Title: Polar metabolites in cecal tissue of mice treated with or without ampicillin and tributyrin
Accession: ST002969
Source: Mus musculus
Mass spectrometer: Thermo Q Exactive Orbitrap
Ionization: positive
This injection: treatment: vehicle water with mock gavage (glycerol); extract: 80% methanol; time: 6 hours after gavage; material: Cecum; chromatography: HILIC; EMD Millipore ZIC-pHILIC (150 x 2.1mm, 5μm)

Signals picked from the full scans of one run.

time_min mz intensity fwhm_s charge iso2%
4.79 371.327 1.0e5 11 1 -
4.79 331.205 6.7e4 11 - -
4.79 187.144 5.3e4 13 - -
4.79 398.241 4.8e4 72 - -
4.79 122.096 4.5e4 150 - -
4.79 219.113 4.1e4 9 - -
4.79 302.305 3.9e4 18 - -
4.79 562.328 1.7e5 9 - -
4.79 520.509 1.3e5 107 - -
4.79 453.344 9.7e4 16 - -
4.79 735.458 8.9e4 7 - -
4.82 125.071 3.9e5 9 - -
4.82 398.326 3.4e5 11 1 -
4.82 236.095 2.8e5 9 - -
4.82 220.100 2.1e5 9 - -
4.82 348.274 1.6e5 9 - -
4.82 216.069 1.3e5 9 - -
4.82 396.311 1.0e5 9 - -
4.82 240.102 9.2e4 7 - -
4.82 386.326 8.7e4 9 - -
4.82 245.186 8.7e4 9 - -
4.82 391.284 5.0e4 16 - -
4.82 73.076 4.2e4 55 - -
4.82 247.058 4.0e4 11 - -
4.82 218.139 3.9e4 13 - -
4.82 534.295 4.5e5 9 1 -
4.82 542.324 4.4e5 11 1 -
4.82 480.344 3.6e5 11 1 -
4.82 548.372 2.9e5 14 1 -
4.82 506.361 1.4e5 11 - -
4.82 707.427 1.4e5 7 - -
4.85 124.052 4.2e5 7 - -
4.85 343.296 4.0e5 7 1 -
4.85 97.040 3.8e5 7 - -
4.85 218.085 3.5e5 9 - -
4.85 370.295 3.5e5 7 1 -
4.85 344.279 3.2e5 7 - -
4.85 247.167 2.6e5 7 - -
4.85 148.097 2.2e5 9 - -
4.85 113.071 1.9e5 9 - -
4.85 150.058 1.8e5 7 1 -
4.85 302.196 1.8e5 9 - -
4.85 101.071 1.7e5 13 - -
4.85 72.978 1.7e5 11 - -
4.85 231.170 1.6e5 9 - -
4.85 164.082 1.4e5 7 - -
4.85 304.158 1.4e5 9 - -
4.85 161.092 1.3e5 9 - -
4.85 222.092 1.3e5 9 - -
4.85 168.113 1.2e5 7 - -
4.85 256.166 1.1e5 14 - -
4.85 368.279 9.8e4 7 - -
4.85 80.049 9.3e4 114 - -
4.85 154.086 8.9e4 9 - -
4.85 205.097 8.7e4 7 - -
4.85 249.170 8.3e4 5 - -
4.85 318.137 7.4e4 9 - -
4.85 79.041 6.7e4 9 - -
4.85 144.066 6.6e4 9 - -
4.85 159.113 5.9e4 11 - -
4.85 326.378 5.9e4 7 - -
4.85 87.044 5.7e4 13 - -
4.85 295.227 4.8e4 11 - -
4.85 274.165 4.3e4 9 - -
4.85 346.259 4.3e4 7 - -
4.85 213.148 4.3e4 11 - -
4.85 173.129 4.2e4 9 - -
4.85 187.108 3.7e4 18 - -
4.85 258.170 3.7e4 11 - -
4.85 181.108 3.7e4 7 - -
4.85 440.337 5.8e5 7 1 -
4.85 442.352 5.6e5 7 1 -
4.85 444.369 4.6e5 7 - -
4.85 510.319 3.8e5 7 1 -
4.85 508.340 3.6e5 11 1 -
4.85 508.376 3.6e5 9 - -
4.85 510.392 3.5e5 9 1 -
4.85 538.350 3.5e5 9 1 -
4.85 504.308 2.9e5 9 - -
4.85 498.288 2.4e5 7 - -
4.85 550.278 2.4e5 7 - -
4.85 538.422 1.9e5 16 - -
4.85 534.317 1.9e5 7 - -
4.85 462.297 1.8e5 9 - -
4.85 540.330 1.7e5 9 - -
4.85 560.335 1.7e5 7 - -
4.85 650.390 1.5e5 7 - -
4.85 536.371 1.4e5 11 - -
4.85 604.397 9.4e4 11 - -
4.85 506.325 9.1e4 7 - -
4.85 462.267 8.2e4 7 - -
4.85 536.407 7.8e4 9 - -
4.85 860.534 7.2e4 7 - -
4.85 800.542 7.1e4 9 - -
4.85 452.313 5.7e4 9 - -
4.88 258.243 5.1e5 7 1 -
4.88 147.076 4.8e5 7 - -
4.88 162.055 3.9e5 7 - -
4.88 230.175 3.4e5 7 1 -
4.88 212.164 2.6e5 7 - -
4.88 318.300 2.0e5 11 1 -
4.88 350.163 1.9e5 7 - -
4.88 416.337 1.6e5 7 - -
4.88 160.097 1.6e5 11 - -
4.88 316.248 1.3e5 7 - -
4.88 314.232 1.2e5 7 - -
4.88 245.138 1.1e5 7 - -
4.88 342.264 1.0e5 7 - -
4.88 388.306 1.0e5 9 - -
4.88 97.076 9.6e4 9 - -
4.88 201.112 9.5e4 9 - -
4.88 154.050 9.0e4 7 - -
4.88 290.142 8.8e4 20 - -
4.88 386.290 8.6e4 11 - -
4.88 183.102 8.3e4 9 - -
4.88 206.085 8.2e4 7 - -
4.88 414.322 7.9e4 7 - -
4.88 102.055 7.0e4 13 - -
4.88 192.123 6.9e4 7 - -
4.88 228.159 6.8e4 7 - -
4.88 202.107 6.0e4 11 - -
4.88 157.097 5.8e4 14 - -
4.88 238.111 5.7e4 7 - -
4.88 251.114 5.1e4 7 - -
4.88 110.071 5.0e4 29 - -
4.88 231.113 4.8e4 7 - -
4.88 176.128 4.5e4 14 - -
4.88 131.081 4.1e4 63 - -
4.88 227.128 4.0e4 11 - -
4.88 309.206 3.9e4 11 - -
4.88 244.096 3.8e4 7 - -
4.88 112.076 3.6e4 217 - -
4.88 246.134 3.6e4 11 - -
4.88 536.335 5.9e5 9 1 -
4.88 694.464 5.6e5 7 1 -
4.88 638.402 5.2e5 9 1 -
4.88 533.325 4.9e5 11 - -
4.88 550.422 4.0e5 11 1 -
4.88 652.418 3.6e5 9 1 -
4.88 494.361 3.0e5 9 - -
4.88 452.277 2.9e5 7 - -
4.88 610.372 2.5e5 11 1 -
4.88 446.260 2.1e5 7 - -
4.88 680.449 1.9e5 9 - -
4.88 476.276 1.8e5 9 - -
4.88 516.298 1.7e5 9 - -
4.88 681.452 1.5e5 7 - -
4.88 690.433 1.4e5 5 - -
4.88 692.449 1.3e5 7 - -
4.88 636.386 1.2e5 7 - -
4.88 774.526 1.1e5 11 - -
4.88 548.407 7.5e4 16 - -
4.88 870.693 7.4e4 33 - -
4.88 757.621 7.2e4 13 - -
4.88 737.579 6.2e4 7 - -
4.88 708.444 5.1e4 7 - -
4.91 170.092 2.2e5 9 - -
4.91 228.269 1.9e5 48 1 -
4.91 332.331 1.3e5 11 - -
4.91 115.050 1.1e5 7 - -
4.91 284.331 7.9e4 13 - -
4.91 362.254 7.2e4 9 - -
4.91 306.181 6.4e4 9 - -
4.91 384.274 6.0e4 9 - -
4.91 58.065 4.9e4 35 - -
4.91 204.069 4.7e4 13 - -
4.91 188.092 4.7e4 16 - -
4.91 786.528 4.8e5 33 1 -
4.91 605.549 3.8e5 49 1 13
4.91 841.577 3.2e5 16 1 -
4.91 762.528 2.8e5 15 1 -
4.91 624.387 1.8e5 9 - -
4.91 811.530 1.6e5 13 - -
4.91 654.376 1.4e5 5 - -
4.91 760.514 1.4e5 11 1 -
4.91 732.611 1.2e5 13 - -
4.91 592.324 9.3e4 11 - -
4.91 808.511 7.9e4 7 - -
4.91 744.589 7.6e4 30 - -
4.91 766.573 7.6e4 37 - -
4.91 594.338 6.9e4 7 - -
4.91 680.414 6.9e4 11 - -
4.91 859.530 5.7e4 15 - -
4.94 192.069 3.0e5 11 - -
4.94 216.159 2.8e5 13 - -
4.94 198.149 2.7e5 13 1 -
4.94 187.096 1.5e5 15 - -
4.94 326.125 1.1e5 5 - -
4.94 250.128 8.6e4 11 - -
4.94 196.076 8.4e4 9 - -
4.94 286.310 8.1e4 15 - -
4.94 204.087 6.3e4 13 - -
4.94 259.129 6.0e4 9 - -
4.94 690.506 1.3e5 34 - -
4.94 637.305 1.3e5 75 1 -
4.94 506.349 1.2e5 7 - -
4.94 776.544 1.0e5 11 - -
4.94 534.380 1.0e5 7 - -
4.94 563.265 8.9e4 11 - -
4.94 751.546 8.7e4 47 - -
